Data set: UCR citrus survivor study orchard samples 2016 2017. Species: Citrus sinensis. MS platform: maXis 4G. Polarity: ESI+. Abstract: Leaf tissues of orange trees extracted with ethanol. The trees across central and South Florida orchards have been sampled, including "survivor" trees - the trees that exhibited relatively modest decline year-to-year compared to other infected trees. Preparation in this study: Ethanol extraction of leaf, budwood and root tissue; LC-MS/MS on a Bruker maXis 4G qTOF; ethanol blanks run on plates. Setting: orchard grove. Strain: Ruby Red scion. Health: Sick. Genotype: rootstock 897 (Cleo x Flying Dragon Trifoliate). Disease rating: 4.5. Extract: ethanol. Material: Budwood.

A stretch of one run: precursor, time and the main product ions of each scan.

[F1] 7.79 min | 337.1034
Low (0-15%)	112.0460, 113.1299, 118.9252, 246.9186, 248.9425, 275.9960, 281.1161, 286.9044, 296.1476, 303.0950, 304.8815, 308.2090, 308.9018, 312.9260, 314.9886, 315.1078, 322.0951, 329.8776, 331.0660, 335.1592
Mid (15-50%)	98.9842
High (50-100%)	337.1038

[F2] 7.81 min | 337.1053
Low (0-15%)	117.0696, 125.0158, 136.9359, 144.9206, 229.0813, 260.9216, 289.1734, 290.9021, 292.9441, 294.9124, 296.3295, 296.8924, 297.8979, 303.0898, 308.9092, 309.1394, 324.0772, 326.9132, 330.3778, 332.8618
Mid (15-50%)	98.9824
High (50-100%)	337.1025

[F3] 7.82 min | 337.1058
Low (0-15%)	98.9681, 113.1307, 192.8881, 211.0963, 216.8985, 217.1495, 229.0853, 244.1108, 257.7783, 282.9756, 287.1260, 290.1536, 297.9065, 302.0770, 306.0981, 309.9069, 310.1023, 324.2005, 325.1272, 330.9166
Mid (15-50%)	98.9837
High (50-100%)	337.1057

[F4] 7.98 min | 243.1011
Low (0-15%)	168.0602, 189.9696, 239.0700
Mid (15-50%)	172.9522, 175.0405, 177.9831, 182.0452, 183.0821, 189.0478, 190.9649, 200.0624, 201.0541, 203.9147, 204.1960, 210.7879, 219.0792, 221.9351, 222.0885, 227.2884, 228.0752
High (50-100%)	210.0739, 243.0977

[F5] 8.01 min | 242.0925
Low (0-15%)	107.0755, 227.0723
Mid (15-50%)	147.0107, 177.0501, 182.0395, 189.0562, 194.9941, 195.0541, 201.0532, 203.1774, 204.0445, 206.1312, 210.1830, 218.0336, 221.1320, 221.1910, 228.0781, 229.7923, 233.0853, 238.0453
High (50-100%)	210.0738, 219.0759

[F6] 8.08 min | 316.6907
Low (0-15%)	151.0618, 177.0443, 199.1444, 201.1114, 232.1457, 233.1534, 267.9107, 284.1670, 293.7308, 297.1091, 303.6907, 306.1909
Mid (15-50%)	149.0579, 255.1521, 264.1595, 293.6785, 303.1753, 305.6830, 314.1904, 316.6895
High (50-100%)	302.6827, 305.1825

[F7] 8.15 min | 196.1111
Low (0-15%)	96.0882, 109.1006, 130.9965, 133.9668, 137.1296, 152.0313, 153.0069, 162.0367, 172.0755, 175.0452, 182.0523, 184.0480, 185.0345
Mid (15-50%)	149.0149, 155.0842, 161.0348, 193.0305, 193.0549
High (50-100%)	167.0211, 170.0419, 174.9733, 196.1137

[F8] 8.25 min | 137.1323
Low (0-15%)	82.0740
Mid (15-50%)	81.0703
High (50-100%)	137.1306

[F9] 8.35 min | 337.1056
Low (0-15%)	89.0580, 149.0500, 154.9381, 234.8560, 243.9181, 278.8884, 293.8701, 294.9222, 300.9240, 310.0494, 314.9255, 315.1620, 316.1562, 317.0967, 319.0408, 324.3983, 331.2087, 335.0968
Mid (15-50%)	291.9038, 303.0852, 309.9188
High (50-100%)	337.1053

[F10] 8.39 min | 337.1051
Low (0-15%)	137.1297, 149.0146, 151.1145, 229.0890, 230.9229, 234.9891, 255.9760, 260.9748, 277.9172, 290.8926, 294.9312, 295.0562, 299.2194, 299.8868, 308.9095, 315.1090, 321.9238, 326.1761, 326.3904, 332.2242
Mid (15-50%)	326.9159
High (50-100%)	337.1071

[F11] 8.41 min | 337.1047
Low (0-15%)	83.0189, 109.1027, 140.9604, 151.0989, 151.1152, 235.1369, 259.1294, 268.8698, 270.8850, 294.8974, 297.3018, 298.8187, 308.9091, 317.9274, 319.2862, 321.1376, 323.8900, 330.3929, 332.8813, 335.3143
Mid (15-50%)	306.0961
High (50-100%)	337.1042

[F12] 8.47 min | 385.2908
Low (0-15%)	166.1202, 211.0593, 212.9205, 263.0637, 303.0372, 309.8584, 317.8812, 324.0821, 345.8752, 355.3970, 356.0975, 361.0490, 361.3707, 363.3856, 364.2068, 365.3168, 366.1253, 368.0385, 375.1140, 375.1465, 382.0706
High (50-100%)	385.2907
